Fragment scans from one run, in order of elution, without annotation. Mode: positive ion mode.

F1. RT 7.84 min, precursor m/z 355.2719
ABUNDANT [>20%]: 109.1040 / 133.1042 / 135.1198 / 145.1039 / 147.1194 / 149.1360 / 159.1225 / 161.1324 / 199.1531 / 201.1675 / 215.1869 / 261.1914 / 309.2666 / 355.2753

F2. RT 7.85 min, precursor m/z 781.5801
ABUNDANT [>20%]: 309.2655 / 355.2727 / 373.2839 / 374.2867 / 391.2943
LESS ABUNDANT [5-20%]: 310.2683 / 337.2611 / 338.2642 / 356.2754 / 392.2971
LOW ABUNDANCE [<5%]: 145.1047 / 215.1842 / 327.2753 / 375.2891

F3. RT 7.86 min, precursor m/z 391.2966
ABUNDANT [>20%]: 145.1050 / 149.1357 / 199.1525 / 201.1679 / 215.1839 / 309.2658 / 337.2606 / 355.2723
LESS ABUNDANT [5-20%]: 133.1045 / 147.1199 / 159.1205 / 213.1685 / 227.1845 / 310.2690

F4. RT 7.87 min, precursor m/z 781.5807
ABUNDANT [>20%]: 309.2652 / 337.2605 / 355.2722 / 356.2744 / 373.2831 / 374.2861 / 391.2942
LESS ABUNDANT [5-20%]: 310.2682 / 338.2632 / 392.2976
LOW ABUNDANCE [<5%]: 145.1047 / 215.1846 / 319.2498 / 375.2892

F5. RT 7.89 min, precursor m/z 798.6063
ABUNDANT [>20%]: 309.2643 / 355.2708 / 373.2817 / 374.2857 / 391.2923 / 392.2945 / 413.2748
LESS ABUNDANT [5-20%]: 310.2689 / 337.2599 / 356.2738 / 408.3217 / 409.1847 / 605.4132 / 605.9121

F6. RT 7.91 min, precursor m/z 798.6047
ABUNDANT [>20%]: 355.2704 / 373.2816 / 391.2919 / 392.2952 / 413.2737
LESS ABUNDANT [5-20%]: 309.2626 / 310.2672 / 337.2594 / 356.2778 / 374.2836 / 375.2915 / 407.2471 / 408.3233 / 409.1871

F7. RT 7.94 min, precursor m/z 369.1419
ABUNDANT [>20%]: 145.0312 / 161.0626 / 177.0581 / 253.0910 / 285.1180
LESS ABUNDANT [5-20%]: 117.0359 / 136.0544 / 137.0620 / 146.0358 / 149.0626 / 151.0781 / 178.0613 / 219.0696 / 225.0948

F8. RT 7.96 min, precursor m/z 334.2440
ABUNDANT [>20%]: 123.0479 / 334.2436
LESS ABUNDANT [5-20%]: 112.0757 / 133.0992 / 135.1197 / 176.0797 / 224.2022 / 227.1358
LOW ABUNDANCE [<5%]: 107.0878 / 121.0986 / 124.0479 / 145.1020 / 175.1498 / 239.1693

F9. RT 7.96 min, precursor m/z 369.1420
ABUNDANT [>20%]: 145.0315 / 161.0631 / 177.0581
LESS ABUNDANT [5-20%]: 117.0361 / 136.0554 / 137.0626 / 146.0362 / 149.0620 / 151.0788 / 178.0612 / 219.0691 / 225.0961 / 253.0910 / 285.1181

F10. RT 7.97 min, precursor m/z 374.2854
ABUNDANT [>20%]: 121.1011 / 133.1054 / 135.1208 / 145.1035 / 147.0817 / 147.1199 / 148.1256 / 159.1205 / 161.1356 / 175.1511 / 201.1687 / 339.2772 / 357.2891 / 358.2888

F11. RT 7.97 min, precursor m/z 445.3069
ABUNDANT [>20%]: 105.0719 / 145.1034 / 147.1206 / 149.0982 / 159.0858 / 175.1159 / 180.1052 / 301.1893 / 313.2252 / 325.2571 / 331.2382 / 353.2581 / 409.2864 / 427.2941

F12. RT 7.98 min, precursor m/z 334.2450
ABUNDANT [>20%]: 334.2435
LESS ABUNDANT [5-20%]: 105.0745 / 112.0796 / 119.0901 / 123.0475 / 124.0496 / 137.0636 / 147.1176 / 205.1328 / 210.1069 / 224.2055 / 230.0902 / 236.1092 / 238.1468

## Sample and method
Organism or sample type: Homo sapiens
Instrument: maXis
Study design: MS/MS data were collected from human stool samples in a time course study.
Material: stool
Method: maXis instrument, MS/MS
Data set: Human Stool Study from Human Stool
